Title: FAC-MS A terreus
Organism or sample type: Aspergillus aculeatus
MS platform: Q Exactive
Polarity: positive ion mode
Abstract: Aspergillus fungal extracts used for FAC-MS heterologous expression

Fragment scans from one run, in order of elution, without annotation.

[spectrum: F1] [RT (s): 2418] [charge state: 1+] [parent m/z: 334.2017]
m/e|I %
135.117|100.0
201.128|23.8
229.123|14.4
149.133|13.3
140.071|10.7
246.149|10.7
136.120|9.0
217.123|8.6
93.071|8.2
159.117|7.5
175.112|7.3
107.086|7.0
183.117|7.0
187.112|6.8
316.191|6.0
177.128|5.8
79.055|5.0
147.117|4.8
186.076|4.6
81.071|4.2
199.112|4.1
211.112|3.9
171.117|3.9
173.133|3.8
133.102|3.7
100.076|3.2
189.128|2.7
182.081|2.7
298.181|2.7
202.131|2.5
247.134|2.5
292.191|2.4
154.087|2.4
245.118|2.4
145.102|2.2
67.055|2.2

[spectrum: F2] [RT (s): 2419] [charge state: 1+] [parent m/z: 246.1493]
m/e|I %
201.128|100.0
246.149|40.6
229.123|33.6
173.096|24.2
183.117|22.7
124.087|22.5
173.133|11.7
202.131|10.4
172.089|7.1
141.070|6.1
168.066|5.4
109.102|5.1
81.071|5.1
95.086|4.6
97.102|4.1
145.101|3.5
159.117|3.4
125.096|3.4
69.071|3.1
149.133|3.1
187.112|3.0
67.055|3.0
119.086|3.0
83.086|3.0
155.086|3.0
107.086|3.0
230.126|2.9
131.086|2.9
133.102|2.9
147.117|2.8
135.117|2.7
203.144|2.7
175.148|2.4
93.071|2.4
111.044|2.4
121.102|2.4

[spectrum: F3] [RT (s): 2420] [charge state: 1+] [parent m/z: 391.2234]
m/e|I %
149.024|100.0
223.072|90.9
201.128|55.9
241.082|51.1
173.133|44.0
259.093|39.8
119.086|21.7
195.077|21.2
151.087|12.7
74.097|12.3
149.133|10.8
157.086|10.6
135.117|9.5
216.123|9.5
71.086|9.4
373.213|8.7
202.131|8.5
173.097|8.5
316.191|7.9
131.086|6.4
391.223|6.1
72.082|5.6
224.075|5.6
166.050|5.5
174.136|4.6
167.034|4.5
57.071|4.4
76.040|4.2
203.144|3.9
168.066|3.8
179.082|3.4
150.027|3.3
242.086|3.2
209.092|3.1
197.092|3.1
260.096|2.8

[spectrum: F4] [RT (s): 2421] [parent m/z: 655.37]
m/e|I %
322.178|100.0
561.139|63.8
501.118|37.1
183.065|35.7
579.150|35.6
193.050|35.4
169.050|13.2
323.181|13.1
589.134|11.0
151.039|10.0
377.065|8.6
123.044|7.2
533.145|6.6
529.113|6.4
483.108|6.1
571.123|5.7
487.103|5.5
211.060|5.3
543.129|5.2
455.096|5.0
141.055|4.8
473.124|4.7
511.102|4.6
155.070|4.0
459.109|3.6
179.034|3.2
135.117|3.0
389.103|2.8
469.092|2.8
69.034|2.7
300.196|2.5
515.134|2.3
149.133|2.1
431.114|2.1

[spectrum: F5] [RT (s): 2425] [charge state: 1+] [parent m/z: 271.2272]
m/e|I %
95.086|100.0
81.071|54.5
109.102|50.8
69.071|32.0
83.086|24.8
123.117|24.6
67.055|24.5
97.102|14.8
137.133|12.0
167.107|10.8
207.211|9.9
111.117|8.7
135.117|8.2
151.148|7.1
149.133|5.6
177.128|5.1
147.117|4.9
57.071|4.5
96.089|4.1
121.102|4.0
150.092|3.9
107.086|3.7
125.133|3.4
110.105|3.2
71.086|3.2
82.074|3.0
85.066|2.8
93.070|2.8
192.139|2.6
133.101|2.5
216.138|2.5
225.222|2.4
99.081|2.3
79.055|2.2
171.117|2.1
83.050|2.0

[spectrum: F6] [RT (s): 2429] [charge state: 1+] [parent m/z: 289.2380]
m/e|I %
95.086|100.0
81.071|51.6
109.102|49.0
69.071|27.8
123.117|27.2
83.086|24.4
67.055|23.8
149.133|16.7
97.102|16.1
111.117|14.1
135.117|13.0
207.211|12.3
137.133|11.6
140.034|11.3
119.086|11.1
182.045|7.2
151.148|6.6
147.117|6.5
111.081|5.2
57.071|5.1
272.128|4.9
96.089|4.2
225.221|3.9
125.133|3.7
121.102|3.6
107.086|3.5
177.128|3.5
159.117|3.2
135.081|3.1
93.071|3.1
82.074|3.1
161.133|3.0
79.055|2.8
110.105|2.8
71.086|2.8
173.133|2.6

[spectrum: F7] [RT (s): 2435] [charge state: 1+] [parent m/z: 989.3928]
m/e|I %
561.140|100.0
589.135|43.9
579.151|37.5
183.066|21.5
501.119|18.6
193.050|17.2
639.171|15.3
562.143|10.9
571.124|9.3
543.129|9.1
184.074|7.5
621.162|7.3
590.139|6.6
169.050|6.5
483.109|6.3
135.117|5.8
455.097|5.8
322.178|5.0
377.065|5.0
246.150|4.9
316.191|4.8
580.155|4.5
511.103|4.5
533.145|4.1
211.061|4.0
529.114|3.6
149.133|3.3
201.128|3.3
197.081|3.2
123.044|3.2
502.122|3.0
151.039|2.7
155.070|2.7
105.070|2.4
141.055|2.4
107.086|2.4

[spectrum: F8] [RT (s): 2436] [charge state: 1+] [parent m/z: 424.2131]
m/e|I %
189.091|100.0
248.092|93.7
149.133|49.8
135.117|40.7
340.191|20.5
177.128|19.1
424.213|14.0
249.096|13.7
93.070|11.4
381.158|11.1
246.076|11.0
190.095|10.9
81.071|10.3
274.071|10.3
69.071|10.1
95.086|9.2
218.082|8.7
107.086|8.5
83.086|7.8
161.096|7.4
164.071|7.4
232.060|7.3
105.070|7.0
173.133|6.8
206.082|6.5
109.102|6.0
190.050|5.9
162.055|5.8
176.071|5.4
147.117|5.2
67.055|5.1
121.102|5.0
119.086|5.0
201.128|4.8
79.055|4.6
173.097|4.6

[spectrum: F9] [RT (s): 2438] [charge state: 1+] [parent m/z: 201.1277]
m/e|I %
173.096|100.0
201.127|97.9
172.088|41.4
173.132|15.7
145.101|8.9
174.100|8.7
131.086|5.0
186.104|4.8
183.117|3.2
155.086|2.9
88.076|2.6
157.101|2.3

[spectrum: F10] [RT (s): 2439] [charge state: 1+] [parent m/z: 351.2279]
m/e|I %
135.117|100.0
149.133|32.3
246.149|31.4
316.191|21.8
229.123|21.4
201.128|20.8
140.071|9.9
136.120|7.3
217.123|7.0
187.112|6.9
177.128|6.9
298.180|6.4
159.117|6.4
107.086|6.3
93.071|6.3
247.133|5.8
158.037|5.4
175.112|5.2
183.117|5.1
147.117|4.4
81.071|4.3
173.133|4.1
247.152|3.9
292.191|3.9
182.081|3.9
79.055|3.7
150.136|3.7
334.201|3.6
200.092|3.5
199.112|3.5
211.112|3.5
317.194|3.4
271.170|3.4
171.117|2.9
67.055|2.9
299.164|2.9

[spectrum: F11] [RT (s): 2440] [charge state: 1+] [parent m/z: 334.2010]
m/e|I %
135.117|100.0
149.133|24.5
201.128|24.1
229.123|15.5
246.149|10.1
140.071|9.9
93.071|8.8
175.112|8.6
107.086|7.8
159.117|7.7
136.120|7.5
217.123|7.3
177.128|6.9
186.076|6.5
183.117|6.4
316.191|6.3
187.112|6.2
126.019|6.0
147.117|5.7
318.206|5.5
79.055|4.7
199.112|4.4
81.071|4.3
211.112|4.0
173.133|3.9
171.117|3.8
276.160|3.8
121.102|3.7
133.101|3.6
158.081|3.6
72.082|3.6
184.097|3.3
202.131|3.1
247.133|3.0
271.170|2.9
67.055|2.8

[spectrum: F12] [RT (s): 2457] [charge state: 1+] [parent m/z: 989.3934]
m/e|I %
561.140|100.0
579.150|48.0
589.135|45.2
183.066|18.8
562.143|15.8
501.120|14.3
193.050|11.2
543.130|9.5
590.139|8.2
483.108|7.6
621.161|7.4
184.074|7.0
377.065|6.6
580.153|6.4
511.103|5.3
128.071|5.1
169.050|5.0
639.174|4.0
119.086|3.9
201.128|3.8
211.060|3.5
151.039|3.3
197.081|3.3
173.133|3.3
502.124|3.0
135.117|2.8
95.050|2.8
123.044|2.6
529.114|2.5
571.124|2.4
469.095|2.4
107.086|2.3
105.070|2.2
81.071|2.0

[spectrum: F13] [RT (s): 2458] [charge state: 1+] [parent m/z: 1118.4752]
m/e|I %
339.289|100.0
340.292|12.1
184.074|10.3
308.295|8.2
155.011|7.2
561.140|4.3
265.253|4.1
562.144|3.4
95.086|3.2
149.133|2.6
811.203|2.0

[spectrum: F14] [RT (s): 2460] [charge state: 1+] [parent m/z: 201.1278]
m/e|I %
173.096|100.0
201.128|94.0
172.088|40.7
173.133|20.5
145.101|10.6
128.144|9.8
131.086|9.0
119.086|7.9
174.100|7.9
186.104|4.8
155.086|3.4
183.117|3.0
157.101|2.6
88.076|2.4
158.073|2.3

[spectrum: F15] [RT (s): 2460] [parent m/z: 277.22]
m/e|I %
157.050|100.0
129.019|11.4
133.050|10.2
115.039|8.7
158.053|7.5
277.217|4.8
105.019|4.6
93.070|3.8
139.003|3.5
121.102|3.1
135.117|2.9
81.071|2.8
107.086|2.8
149.133|2.5
185.045|2.2
95.086|2.0

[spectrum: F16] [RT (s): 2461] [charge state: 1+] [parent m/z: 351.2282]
m/e|I %
135.117|100.0
149.133|48.4
246.149|25.0
229.123|20.4
316.191|19.1
201.128|18.2
158.037|11.1
177.128|9.1
81.071|8.9
140.071|8.8
93.071|8.5
107.086|7.8
74.097|7.5
136.120|7.4
298.180|6.3
95.086|5.7
159.117|5.5
247.133|5.3
175.112|5.0
147.117|4.9
217.123|4.8
183.117|4.6
79.055|4.6
187.112|4.6
67.055|4.3
334.201|4.1
271.169|4.1
121.102|4.0
299.165|3.5
199.112|3.4
247.152|3.3
173.133|3.3
228.139|3.3
200.092|3.2
211.112|3.1
150.136|3.1

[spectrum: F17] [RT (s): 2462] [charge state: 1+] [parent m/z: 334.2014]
m/e|I %
135.117|100.0
149.133|42.8
72.082|27.9
166.050|24.5
316.191|22.9
201.128|20.5
229.123|14.8
246.149|10.8
186.076|10.5
93.071|10.3
177.128|10.1
217.123|10.0
140.071|9.9
263.128|9.8
107.086|8.9
126.019|8.8
168.066|8.7
318.207|8.7
184.061|7.8
136.120|7.4
147.117|7.3
183.117|6.7
288.196|6.6
79.055|6.4
175.112|6.4
81.071|6.3
298.181|6.1
159.117|6.0
154.087|5.3
187.112|5.3
184.097|5.3
276.160|4.9
98.061|4.9
300.196|4.7
219.138|4.6
150.136|4.4

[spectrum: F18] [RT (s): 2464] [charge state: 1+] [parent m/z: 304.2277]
m/e|I %
135.117|100.0
286.217|76.7
170.118|60.2
159.117|32.4
111.117|30.6
109.102|23.4
69.071|22.7
83.086|19.7
304.228|19.3
177.128|17.2
161.133|15.4
136.120|15.1
172.097|14.4
287.220|13.8
111.081|13.5
124.076|11.0
93.071|10.5
107.086|9.1
149.133|9.0
154.050|8.8
154.087|7.4
81.071|5.6
160.120|5.3
79.055|5.2
125.096|5.2
206.154|4.9
91.055|4.7
67.055|4.4
213.128|4.3
171.121|3.7
55.055|3.5
72.082|3.4
152.071|2.9
95.086|2.9
129.091|2.9
57.071|2.8

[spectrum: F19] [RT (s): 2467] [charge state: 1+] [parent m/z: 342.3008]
m/e|I %
163.076|100.0
105.034|91.8
81.071|91.1
101.024|79.4
135.117|76.1
95.086|71.0
109.102|49.2
67.055|43.3
123.117|42.7
69.071|39.2
119.086|34.3
121.102|28.8
57.071|28.5
137.133|26.4
107.086|26.1
74.097|25.9
240.233|24.4
210.076|23.5
119.050|22.0
173.133|21.9
83.086|20.9
71.086|20.6
279.232|20.0
55.055|18.7
93.071|17.7
79.055|12.0
97.102|11.7
201.128|10.9
149.133|10.4
193.061|10.4
324.194|10.3
279.196|9.9
115.087|9.8
163.112|9.6
237.112|9.6
147.117|9.4

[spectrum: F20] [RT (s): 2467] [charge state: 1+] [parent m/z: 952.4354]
m/e|I %
561.140|100.0
579.150|45.0
589.135|41.2
183.065|21.0
501.119|14.2
562.144|14.1
193.050|12.0
621.160|7.5
184.074|7.0
543.130|6.7
377.066|6.5
169.050|6.5
639.172|6.4
483.108|5.9
580.156|5.9
590.139|4.6
511.103|4.6
211.060|3.5
173.132|3.5
455.099|3.0
155.070|2.9
151.039|2.8
339.290|2.7
502.124|2.6
123.044|2.5
201.127|2.5
811.200|2.5

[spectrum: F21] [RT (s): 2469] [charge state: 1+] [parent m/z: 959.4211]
m/e|I %
561.140|100.0
589.135|49.6
579.150|47.1
183.066|19.4
501.119|16.8
562.144|16.7
304.228|16.5
193.050|13.5
286.217|12.5
543.129|9.6
580.153|9.6
184.074|8.6
377.066|8.3
135.117|7.7
339.289|6.5
590.138|5.6
201.128|5.5
483.109|5.5
661.154|5.1
621.162|5.0
169.050|4.6
170.118|4.5
511.105|4.2
211.060|4.0
149.133|3.9
104.108|3.7
155.070|2.3
173.133|2.3

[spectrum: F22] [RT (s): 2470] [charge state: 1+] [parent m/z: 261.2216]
m/e|I %
261.221|100.0
243.211|87.9
93.070|51.9
121.102|51.4
95.086|46.9
135.117|43.4
201.128|40.3
107.086|38.7
81.071|38.5
173.096|35.9
173.133|34.5
200.201|33.3
161.133|32.9
149.133|32.6
109.102|32.4
145.101|26.5
163.148|26.5
131.086|25.7
69.071|22.5
67.055|22.2
147.117|21.9
159.117|20.3
119.086|19.9
79.055|19.8
123.081|19.4
105.070|18.4
111.044|18.1
83.086|17.2
187.148|17.0
177.164|16.8
123.117|13.7
133.101|13.4
97.102|12.9
57.071|12.1
169.086|8.1
203.180|8.0

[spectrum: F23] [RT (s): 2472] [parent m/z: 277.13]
m/e|I %
157.050|100.0
129.019|11.7
133.050|10.2
115.039|8.5
158.053|5.6
105.019|4.8
135.117|3.6
121.102|3.4
93.071|3.3
221.118|3.3
139.003|3.1
126.019|3.0
107.086|2.7
149.133|2.6
81.071|2.4
95.086|2.2
157.014|2.2
185.045|2.1

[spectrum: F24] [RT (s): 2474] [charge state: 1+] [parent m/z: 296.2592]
m/e|I %
81.071|100.0
95.086|94.9
67.055|70.8
109.102|41.4
123.117|32.8
279.232|23.1
137.133|17.9
121.102|15.1
135.117|15.1
173.133|15.1
107.086|11.0
149.133|10.5
93.071|10.4
69.071|10.0
83.086|9.4
159.117|8.0
79.055|7.8
119.086|7.1
187.148|7.1
97.102|6.9
261.222|6.7
131.086|6.6
147.117|6.6
71.086|6.5
177.128|6.5
133.102|6.4
161.133|6.3
136.062|6.1
209.154|5.6
145.101|5.5
96.090|5.4
151.148|5.3
195.138|5.2
82.074|5.1
149.024|5.1
163.148|5.1

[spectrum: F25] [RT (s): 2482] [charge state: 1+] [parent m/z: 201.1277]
m/e|I %
173.096|100.0
201.128|94.7
172.089|42.3
173.133|26.7
128.144|17.1
119.086|14.7
145.101|12.5
131.086|12.2
174.100|7.4
186.104|5.1
183.117|3.9
155.086|2.8
157.102|2.8
158.073|2.5
174.136|2.3

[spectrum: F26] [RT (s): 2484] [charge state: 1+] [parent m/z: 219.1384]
m/e|I %
173.133|100.0
219.138|92.8
119.086|68.6
201.128|37.8
131.086|34.8
173.096|17.4
145.101|16.0
149.133|13.5
191.143|11.1
95.050|10.9
159.117|9.6
174.136|9.0
201.164|8.7
172.088|7.7
141.001|7.4
95.086|7.0
121.102|6.3
69.071|5.9
89.060|5.7
107.086|5.5
105.070|5.4
81.071|5.4
147.117|5.1
135.117|5.0
161.133|5.0
159.081|4.6
158.110|4.3
183.117|4.2
112.121|4.2
120.089|4.0
133.101|4.0
149.096|3.5
77.039|3.3
157.102|3.2
163.112|3.2
149.060|3.2

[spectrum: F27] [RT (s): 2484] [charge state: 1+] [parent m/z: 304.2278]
m/e|I %
135.117|100.0
286.217|86.6
170.118|58.6
159.117|34.4
109.102|23.2
83.086|23.0
304.227|16.2
287.220|15.4
172.097|15.3
177.128|12.6
111.081|12.4
161.133|11.2
93.071|9.6
136.120|8.0
69.071|7.3
107.086|7.1
124.076|6.4
154.086|6.0
206.154|5.5
213.128|4.9
149.133|4.7
79.055|4.6
171.121|4.0
71.050|3.4
72.082|3.3
160.120|3.1
55.055|3.1
81.071|2.9
128.107|2.6
67.055|2.2
269.190|2.2
258.186|2.1

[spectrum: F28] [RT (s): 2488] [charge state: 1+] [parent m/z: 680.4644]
m/e|I %
332.222|100.0
135.117|52.0
200.092|34.6
314.212|28.1
198.113|18.3
182.081|16.2
333.226|16.0
300.196|11.0
315.215|4.3
136.120|4.2
168.102|3.1
304.227|2.6
155.070|2.4
282.186|2.3
201.095|2.2
93.071|2.2

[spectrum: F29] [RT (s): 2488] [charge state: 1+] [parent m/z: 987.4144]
m/e|I %
561.140|100.0
332.222|45.7
579.150|44.8
589.135|42.6
135.117|24.3
183.065|18.9
200.092|14.8
501.119|14.7
314.212|14.0
193.050|13.4
562.143|11.9
198.113|9.6
543.129|9.2
377.066|8.5
639.174|7.5
169.050|7.1
621.161|7.0
182.082|6.7
184.074|6.4
300.196|6.2
590.139|6.1
333.225|5.5
483.110|5.1
580.153|4.9
455.099|4.7
201.128|3.8
511.103|3.8
151.039|3.7
211.060|3.6
123.045|3.5
173.133|3.5
141.055|3.4
575.507|3.2
155.071|3.0
107.086|2.9
79.055|2.8

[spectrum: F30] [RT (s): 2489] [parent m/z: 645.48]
m/e|I %
332.222|100.0
135.117|50.5
200.092|32.6
314.212|27.1
198.113|17.3
333.225|17.1
182.081|14.5
300.196|10.2
315.215|4.2
136.120|3.4
168.102|3.0
155.070|2.4
201.095|2.2
93.071|2.1
107.086|2.0
234.149|2.0

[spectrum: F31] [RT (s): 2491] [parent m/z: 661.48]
m/e|I %
332.222|100.0
135.117|49.0
200.092|33.3
314.211|26.5
333.225|18.5
198.113|16.5
182.081|15.5
300.196|9.0
184.073|6.1
315.215|4.5
136.120|3.8
168.102|2.9
155.070|2.6
201.095|2.2
93.070|2.2
141.055|2.2

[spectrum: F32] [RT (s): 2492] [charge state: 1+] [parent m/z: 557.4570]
m/e|I %
557.457|100.0
81.071|61.7
95.086|58.8
119.086|54.7
173.133|42.8
67.055|39.9
69.071|35.1
109.101|32.3
184.073|31.0
175.148|30.0
161.133|29.4
135.117|28.5
149.133|28.5
131.086|26.4
83.086|25.6
121.101|24.8
145.101|23.4
147.117|22.8
123.117|22.4
107.086|21.7
105.070|21.6
93.071|20.9
133.101|19.0
201.128|18.1
401.343|17.3
97.102|16.8
387.326|16.4
171.117|16.3
79.055|16.1
91.055|14.8
187.148|14.7
317.248|14.6
189.164|14.4
291.232|14.3
159.117|13.9
375.326|13.7

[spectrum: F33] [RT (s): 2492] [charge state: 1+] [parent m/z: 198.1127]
m/e|I %
198.113|100.0
69.071|52.1
139.075|40.0
166.086|39.9
111.117|35.2
171.102|30.7
135.117|18.9
95.086|14.1
81.071|12.3
93.070|10.8
109.102|9.2
107.086|9.1
121.102|9.1
67.055|8.4
83.086|7.6
157.086|7.4
111.081|6.3
97.065|6.3
97.102|5.9
124.076|5.9
83.050|5.9
181.122|5.6
139.112|5.6
153.127|5.4
156.102|5.3
79.055|5.2
74.097|5.0
156.066|5.0
123.117|4.7
119.086|4.7
123.081|4.6
137.132|4.3
91.055|4.1
161.133|3.9
163.112|3.8
55.055|3.5

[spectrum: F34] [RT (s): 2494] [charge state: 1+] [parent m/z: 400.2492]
m/e|I %
149.133|100.0
177.128|47.5
135.117|16.6
250.108|9.5
150.136|9.4
358.237|7.7
201.128|7.1
341.211|6.5
224.128|6.1
400.249|5.9
208.097|5.8
382.238|5.8
107.086|5.5
93.071|5.4
81.071|5.3
222.113|4.4
178.131|4.2
69.046|4.1
159.117|4.0
179.107|3.9
219.138|3.9
300.196|3.4
168.066|3.1
296.294|3.1
124.076|3.0
166.087|3.0
121.102|2.9
340.227|2.8
173.133|2.8
282.186|2.8
67.055|2.8
182.118|2.4
165.091|2.2
342.215|2.1
95.086|2.0

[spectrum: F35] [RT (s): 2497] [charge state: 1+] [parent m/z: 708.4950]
m/e|I %
332.222|100.0
135.117|40.3
200.092|29.2
314.211|24.2
333.225|18.6
198.113|14.0
182.081|13.9
300.196|9.8
315.215|4.3
168.102|3.0
136.120|2.6
201.095|2.3

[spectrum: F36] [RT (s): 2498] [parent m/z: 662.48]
m/e|I %
332.222|100.0
135.117|79.2
200.092|49.4
314.211|34.5
333.225|31.2
198.113|26.1
182.081|24.0
300.196|15.3
136.120|8.6
315.215|7.8
184.074|7.7
168.102|5.1
155.070|4.7
107.086|4.5
201.095|4.4
282.185|4.2
93.071|4.2
141.055|3.8
301.200|3.4
123.044|2.8
168.066|2.8
273.185|2.4
199.116|2.3
234.149|2.3
79.055|2.3
334.228|2.2
149.133|2.2
166.087|2.1

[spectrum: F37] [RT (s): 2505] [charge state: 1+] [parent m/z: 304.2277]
m/e|I %
135.117|100.0
286.217|96.8
170.118|63.2
83.086|50.4
177.128|48.2
159.117|40.9
161.133|35.3
172.097|30.2
124.076|28.8
304.228|25.6
111.081|22.4
109.102|22.2
69.071|17.5
149.133|16.8
287.220|13.0
93.071|11.1
213.128|9.8
107.086|8.7
154.087|8.5
136.120|6.2
206.154|6.2
79.055|5.4
81.071|4.7
126.092|4.7
269.190|4.5
129.091|4.2
154.123|3.9
72.082|3.9
55.055|3.8
171.121|3.6
160.120|3.5
163.148|3.5
178.131|3.4
162.136|3.4
196.133|3.2
71.050|3.2

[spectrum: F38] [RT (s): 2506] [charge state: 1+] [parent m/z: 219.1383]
m/e|I %
219.138|100.0
173.133|50.2
119.086|28.4
201.128|19.0
149.133|14.8
131.086|14.7
191.143|10.2
145.101|7.9
159.117|7.9
173.096|7.8
95.086|5.1
95.050|5.1
174.136|4.5
81.071|4.4
147.117|4.2
141.001|3.5
107.086|3.5
68.998|3.3
69.071|3.1
149.096|3.1
133.101|2.8
89.060|2.8
183.117|2.8
135.117|2.7
172.088|2.6
201.164|2.5
93.070|2.5
163.112|2.4
105.071|2.3
71.014|2.3
161.133|2.3
121.102|2.2
202.131|2.1
112.121|1.9
109.102|1.9
137.060|1.9

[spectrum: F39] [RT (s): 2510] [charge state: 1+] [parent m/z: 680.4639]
m/e|I %
332.222|100.0
135.117|53.1
200.092|37.0
314.211|28.0
198.113|18.8
182.081|17.1
333.225|14.0
300.196|11.8
480.385|3.9
168.102|3.4
315.215|3.2
136.120|3.1
155.070|2.4
149.133|2.2
282.185|2.2
304.227|2.1

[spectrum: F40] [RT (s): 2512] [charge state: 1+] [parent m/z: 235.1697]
m/e|I %
235.170|100.0
135.117|20.9
179.107|15.0
177.128|14.2
173.133|12.0
159.117|10.8
149.133|5.5
101.060|4.3
219.138|3.6
218.154|3.3
57.071|3.1
93.070|2.5
85.029|2.3
95.086|2.2
107.086|2.0
201.128|2.0
189.128|1.9
217.159|1.9
161.133|1.9
159.065|1.8
69.071|1.7
175.112|1.6
189.164|1.5
217.195|1.5
109.102|1.4
81.071|1.3
86.024|1.2
79.055|1.2
161.096|1.2
121.102|1.2
89.060|1.2
133.101|1.1
219.048|1.1
199.112|1.1
119.086|1.0
123.044|1.0
